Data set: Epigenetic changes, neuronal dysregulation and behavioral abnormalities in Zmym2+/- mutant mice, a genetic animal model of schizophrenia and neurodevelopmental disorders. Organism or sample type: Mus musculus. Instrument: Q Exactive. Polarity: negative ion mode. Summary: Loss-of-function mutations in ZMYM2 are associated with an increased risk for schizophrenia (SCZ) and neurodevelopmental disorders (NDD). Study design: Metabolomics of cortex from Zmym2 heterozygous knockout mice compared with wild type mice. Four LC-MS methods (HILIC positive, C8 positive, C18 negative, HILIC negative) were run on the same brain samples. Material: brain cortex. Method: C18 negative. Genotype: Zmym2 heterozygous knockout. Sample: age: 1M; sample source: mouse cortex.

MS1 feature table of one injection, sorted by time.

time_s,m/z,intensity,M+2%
922,93.009,3.8e5,-
922,134.036,3.7e5,-
922,120.057,3.2e5,-
922,132.057,2.6e5,-
923,134.894,5.8e5,-
923,150.004,3.1e5,-
923,149.989,1.0e6,-
924,146.011,2.0e6,-
924,150.008,3.3e5,-
925,134.894,6.8e5,-
925,117.929,7.6e5,-
926,109.001,3.1e5,-
927,146.011,2.2e6,-
927,212.075,1.3e6,-
927,133.999,2.2e6,-
927,109.001,3.2e5,-
927,131.036,7.9e5,-
927,107.044,7.3e5,-
927,145.052,6.8e5,-
927,83.025,5.2e5,-
927,121.052,3.4e5,-
927,130.041,3.3e5,-
927,172.062,3.0e5,-
928,149.989,1.2e6,-
928,79.957,4.0e5,-
928,145.052,1.2e6,-
928,83.025,8.8e5,-
928,90.009,6.1e5,-
928,92.025,4.6e5,-
928,116.025,4.0e5,-
928,118.041,3.3e5,-
928,147.068,2.8e5,-
928,122.036,2.6e5,-
929,149.989,1.2e6,-
929,130.041,7.1e5,-
929,133.052,6.9e5,-
929,172.063,6.3e5,-
929,121.052,5.5e5,-
929,213.089,4.6e5,-
929,171.067,4.3e5,-
